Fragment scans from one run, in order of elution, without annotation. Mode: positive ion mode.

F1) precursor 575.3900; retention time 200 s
62.9824 2
89.0599 10
133.0863 7
185.1152 100
186.1191 6
297.2414 3
413.2661 14

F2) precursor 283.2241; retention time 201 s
69.0703 2
89.0599 100
90.0632 2
107.0705 2
133.0861 38
134.0977 3
135.0395 2
177.1124 7
250.1782 2
283.2251 39

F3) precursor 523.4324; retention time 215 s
57.0703 2
59.0498 3
62.9822 3
71.0862 3
89.0601 5
151.0973 2
224.2729 2
235.8834 2
311.2976 2
335.8501 2
523.4368 100

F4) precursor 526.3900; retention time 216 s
57.0704 5
62.9822 2
71.0860 3
89.0600 21
105.0339 3
133.0861 11
177.1126 5
227.2012 100
228.2043 5

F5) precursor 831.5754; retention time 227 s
171.0051 2
189.0162 3
301.1413 15
315.1570 2
413.2670 100
414.2687 10
441.2986 81
442.3004 9

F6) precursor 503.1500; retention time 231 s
100.1123 5
121.0286 100
122.0321 3
409.1078 21
410.1123 2
503.1500 39

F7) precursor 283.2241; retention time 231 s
57.0704 2
87.0443 2
89.0599 100
90.0632 2
107.0705 3
133.0862 41
134.0974 3
135.0394 3
177.1124 7
239.1492 2
250.1782 3
283.2251 55

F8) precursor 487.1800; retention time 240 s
89.0599 9
105.0338 16
121.0287 33
195.0607 17
227.2012 16
239.0873 29
243.1222 10
265.1028 19
283.1131 11
287.1486 12
309.1284 10
327.1395 12
415.1927 100
416.1963 10

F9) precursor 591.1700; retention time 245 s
57.0705 4
62.9822 4
87.0442 3
89.0599 11
121.0286 100
133.0862 4
199.0953 5
255.2317 4
283.2637 38
284.2671 8
409.1086 25
503.1505 48
504.1529 5
559.1515 3

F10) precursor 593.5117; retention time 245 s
57.0704 3
62.9821 4
82.9244 2
89.0601 5
90.9769 67
121.0288 21
133.0859 3
177.1125 4
310.3116 4
466.9067 3
502.1081 3
506.1565 4
593.5164 100

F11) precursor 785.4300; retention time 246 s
59.0497 3
62.9821 4
190.7786 3
217.7905 3
327.1417 3
360.3427 3
383.2046 100
384.2067 6
394.3029 10
395.3130 4
425.2148 17
516.0891 3
689.7687 3
731.8122 4

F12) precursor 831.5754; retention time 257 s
59.0497 2
62.9821 3
171.0061 2
189.0157 5
301.1410 13
413.2674 100
414.2699 7
441.2986 75
442.3045 7

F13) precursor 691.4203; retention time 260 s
62.9822 3
79.9916 3
89.0598 3
121.0285 3
144.9344 3
167.8205 3
171.0062 3
238.9288 2
246.1031 3
301.0762 24
301.1413 61
302.1433 3
413.2675 100
414.2716 5

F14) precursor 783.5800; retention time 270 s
52.0216 4
59.0496 7
62.9822 16
108.0828 4
215.7485 5
243.7247 5
336.8770 5
393.2985 100
394.3016 8
413.2685 49
769.2600 5

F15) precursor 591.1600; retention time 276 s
57.0704 4
62.9820 8
85.1013 3
89.0599 10
121.0286 100
122.0550 2
133.0860 4
199.0946 9
199.1304 4
283.2634 34
284.2656 8
409.1059 24
503.1502 51
504.1535 3

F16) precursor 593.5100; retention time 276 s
50.0715 2
62.9823 4
89.0603 4
90.9768 47
121.0292 9
124.9700 2
197.0501 2
276.3454 2
309.3286 2
310.3113 8
593.5152 100

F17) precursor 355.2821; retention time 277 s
62.9822 1
73.0288 1
89.0599 1
103.0754 1
117.0183 1
121.0286 2
133.0861 1
215.0706 1
283.1143 1
355.2831 100

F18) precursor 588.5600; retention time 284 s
57.0704 6
62.9821 18
121.0287 27
148.9823 6
199.0945 43
199.1306 16
283.2637 100
284.2671 5
311.2943 60
312.2974 7
409.1065 7
413.2680 7
503.1526 6
588.5528 16

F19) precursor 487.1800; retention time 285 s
62.9823 13
105.0336 26
121.0286 61
151.0349 11
195.0609 19
227.2006 8
239.0872 38
243.1207 13
265.1015 13
283.1137 11
287.1456 13
327.1402 10
393.1127 9
415.1923 100

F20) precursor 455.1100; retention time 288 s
121.0286 100
149.0221 8
197.0601 5
199.1696 11
210.1848 5
211.1891 4
231.0046 15
301.1410 11
317.0811 28
409.1078 20
411.1231 18
413.2671 69
414.2706 26
455.1142 12

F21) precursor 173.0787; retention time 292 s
72.9375 5
90.9478 3
112.9669 3
113.9639 31
127.0348 1
128.0194 10
130.9769 1
131.9744 16
141.9589 3
146.0300 2
149.9407 4
159.0135 2
159.9695 4
173.0788 100

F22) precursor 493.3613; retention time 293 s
57.0705 3
62.9822 7
74.0969 3
105.0336 12
121.0286 7
224.9700 3
240.9654 4
250.1781 100
251.1813 7
255.0183 4
266.1730 56
268.9585 8
286.9697 3
421.2054 8

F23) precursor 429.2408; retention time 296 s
62.9822 11
89.0599 4
117.0191 3
121.0287 100
122.0319 44
123.0244 46
309.2791 5
311.2949 13
333.0762 9
334.0788 26
335.0826 5
357.2615 8
410.1106 28
411.1059 22

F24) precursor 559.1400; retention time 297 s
62.9823 4
81.0337 3
89.9997 2
105.0338 9
116.0487 3
121.0286 100
176.2167 2
213.0541 8
393.1103 4
409.1089 12
487.1492 18
503.1516 14
559.1428 12

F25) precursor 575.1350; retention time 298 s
121.0287 100
122.0319 3
185.1152 11
409.1080 18
410.1127 2
437.1031 3
503.1500 36
504.1529 6
531.1447 8

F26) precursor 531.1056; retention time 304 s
89.0600 12
121.0286 100
189.1837 6
197.0601 70
198.0648 6
218.9324 5
235.9345 5
239.0875 5
317.0807 54
409.1077 21
411.0164 7
503.1490 6
519.2819 7
526.0351 6

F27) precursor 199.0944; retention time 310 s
56.9652 4
57.0703 3
69.0703 6
74.0969 5
81.0702 4
84.9600 11
95.0492 8
105.0337 89
113.0190 15
113.9638 4
121.0287 100
122.0320 4
163.1484 4
199.0944 86

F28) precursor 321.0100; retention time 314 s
56.9654 43
84.9598 95
91.0543 16
121.0287 100
171.1379 56
220.9073 18
268.9798 17
277.0957 23
279.0366 16
296.0512 48
297.0474 63
306.0330 19
307.0309 54
321.0111 20

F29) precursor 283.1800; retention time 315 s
87.0443 4
89.0599 100
121.0284 4
133.0861 40
177.1125 6
182.9565 7
200.9670 5
219.0482 8
250.1780 9
251.1813 2
254.9414 7
272.9515 2

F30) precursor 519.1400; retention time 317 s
121.0287 100
122.0323 4
135.0443 5
137.0234 12
174.0846 3
213.0557 17
248.8999 3
333.0764 12
389.4753 3
409.1080 34
410.1143 3
425.1034 5
519.1460 39

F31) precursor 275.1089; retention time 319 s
56.9653 4
57.0703 7
84.9597 7
88.0757 3
89.0597 3
105.0337 77
121.0279 4
123.0242 4
123.0799 2
142.9907 3
197.0601 28
247.1223 3
265.1324 4
275.1086 100

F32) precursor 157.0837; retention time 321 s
56.9654 4
84.9599 100
102.0915 2
102.9704 24
111.9686 5
120.9810 12
129.9791 2
143.9968 4
157.0842 12

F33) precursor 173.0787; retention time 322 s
56.9428 3
72.9375 11
90.9479 9
104.9635 3
112.9669 9
113.9639 82
128.0195 13
130.9779 3
131.9745 42
141.9589 9
146.0300 2
159.0135 6
159.9695 13
173.0789 100

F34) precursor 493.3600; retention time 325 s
105.0336 5
107.9870 3
114.0514 3
121.0287 25
146.0048 3
223.2598 3
250.1781 100
266.1721 48
425.0941 5

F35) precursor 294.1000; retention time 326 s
95.0493 5
121.0289 10
122.0319 6
123.0243 100
124.0277 13
149.0236 5
149.0601 7
165.0187 6
197.0602 13
198.0635 6
199.0661 2
294.0975 27

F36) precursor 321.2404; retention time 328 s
56.9653 17
84.9599 53
89.0599 17
121.0286 100
135.0440 14
171.1381 36
207.0539 11
227.0713 11
268.9785 39
277.0965 11
286.9904 10
297.0471 29
307.0305 13
321.2400 91

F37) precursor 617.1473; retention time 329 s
62.9823 6
80.0844 4
98.9445 4
121.0286 100
122.0323 5
125.1485 4
409.1095 18
503.1490 24
554.2943 6
617.1522 10

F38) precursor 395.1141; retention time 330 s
121.0286 98
123.0243 3
213.0554 41
227.2006 8
297.0655 3
307.0964 100
308.1012 8
360.4351 2
395.1131 33

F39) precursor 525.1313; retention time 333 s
121.0287 100
128.1566 4
156.8680 5
215.0711 8
266.2583 4
333.0751 11
359.9651 4
409.1094 28
416.3393 5
478.5205 6
525.1323 69

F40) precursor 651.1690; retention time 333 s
62.9822 23
121.0286 100
137.1757 6
148.9828 6
197.0601 51
205.0685 6
224.0121 6
241.0483 9
290.2268 6
409.1074 46
457.1669 6
529.8638 8
579.1868 15
651.1611 11

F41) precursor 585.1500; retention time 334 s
80.9480 10
82.9454 14
121.0287 100
131.0791 5
197.0599 7
225.0541 6
230.0083 7
409.1092 24
505.9039 7
509.1257 14
585.1584 13

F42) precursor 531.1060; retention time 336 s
54.9781 3
63.0803 4
66.0237 3
84.0429 4
89.0600 6
121.0287 100
133.0865 4
160.8120 4
197.0601 23
317.0810 19
409.1111 7
415.7504 5
483.0777 5
503.1456 5

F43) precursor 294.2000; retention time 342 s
55.0547 2
95.0494 5
121.0286 9
123.0243 100
124.0278 25
141.0007 7
149.0236 3
149.0603 7
165.0189 12
197.0603 12
198.0636 7

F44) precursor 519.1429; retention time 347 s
64.9463 2
70.8855 2
121.0286 100
122.0322 3
135.0440 10
137.0237 11
213.0550 31
333.0770 22
409.1083 30
410.1089 4
425.1028 9
519.1453 37

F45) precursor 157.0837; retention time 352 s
56.9654 3
62.9822 3
84.9599 100
102.0915 3
102.9704 25
111.9686 6
120.9810 11
125.9860 2
129.9791 3
143.9967 4
157.0842 15

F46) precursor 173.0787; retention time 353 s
72.9375 9
90.9478 6
96.9628 3
112.9669 6
113.9639 60
116.9661 4
128.0195 5
130.9830 5
131.9745 32
141.9588 7
144.9977 3
159.0135 22
159.9695 9
173.0788 100

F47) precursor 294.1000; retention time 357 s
121.0287 7
122.0322 6
123.0243 100
124.0277 13
149.0235 3
165.0185 5
197.0599 10
198.0634 4
294.0982 20

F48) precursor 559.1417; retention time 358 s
59.0494 3
99.0429 2
121.0286 100
167.9977 3
197.9416 3
409.1089 18
487.1552 5
499.5501 2
503.1494 12
531.1457 3
555.2506 2
559.1373 10

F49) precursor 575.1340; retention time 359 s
121.0286 100
122.0321 3
185.1153 3
409.1076 17
410.1112 3
437.1025 2
503.1496 41
504.1522 5
531.1439 9

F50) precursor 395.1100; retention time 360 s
71.0861 2
87.0443 3
89.0601 4
109.1014 2
121.0286 100
122.0314 2
161.9101 3
183.9823 2
213.0553 23
227.2010 19
241.2488 3
307.0968 88
308.1012 9
395.1115 27

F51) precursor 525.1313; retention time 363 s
70.8921 5
121.0287 100
215.0702 11
216.2651 6
256.2626 6
302.1915 5
333.0784 12
362.9969 6
409.1073 13
489.0977 7
525.1313 80

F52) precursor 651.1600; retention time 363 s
62.9822 26
121.0286 100
148.9823 8
179.8073 6
197.0600 53
213.0556 13
241.0502 15
269.0450 11
409.1069 48
579.1821 26
651.1647 10

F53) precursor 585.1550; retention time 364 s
80.9482 24
82.9452 9
95.0497 6
116.1464 5
121.0289 100
135.0640 5
197.0596 9
226.9521 5
228.2512 6
274.0237 6
281.0085 5
409.1064 9
410.1066 6
509.1245 11

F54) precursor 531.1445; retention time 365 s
89.0600 5
121.0286 100
187.0328 4
197.0598 33
243.9904 4
317.0819 28
409.1069 16
449.3861 4
503.1474 5
531.1479 4

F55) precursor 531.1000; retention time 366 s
121.0288 100
131.8413 5
197.0600 29
317.0817 23
409.1086 12
487.1558 8

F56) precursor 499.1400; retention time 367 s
118.0124 4
121.0287 100
333.0764 26
408.7734 4
409.1074 67
410.1112 9
411.1024 6
427.1193 39
428.1198 6
435.1698 5
454.7604 4

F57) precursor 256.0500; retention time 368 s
57.0704 3
69.0703 3
95.0856 3
121.0283 4
165.9788 6
194.0096 100
195.0122 4
256.0463 21

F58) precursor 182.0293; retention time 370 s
84.9599 54
102.9705 14
105.9631 100
113.9639 16
120.9810 9
130.9821 10
149.0236 73
149.9531 14
150.0271 11
156.0170 12
159.0134 60
163.0392 39
165.0221 16
167.9636 13

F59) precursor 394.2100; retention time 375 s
57.0704 4
62.9821 8
71.0859 4
89.0599 18
121.0287 84
133.0859 4
149.0238 22
150.0267 13
151.0287 8
195.1232 5
213.0548 32
227.2010 37
307.0964 77
394.2141 100

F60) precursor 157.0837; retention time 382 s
56.9654 4
62.9823 9
84.9600 100
97.1015 2
102.0915 4
102.9704 25
111.9685 8
120.9810 12
125.9860 2
129.9792 3
143.9966 4
157.0843 17

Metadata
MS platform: Q Exactive
Study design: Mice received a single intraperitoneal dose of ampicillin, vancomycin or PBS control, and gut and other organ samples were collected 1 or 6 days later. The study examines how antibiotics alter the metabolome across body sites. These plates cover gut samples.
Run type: blank
Method: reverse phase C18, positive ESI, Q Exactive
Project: ABX 3D Mouse Plates 1-16
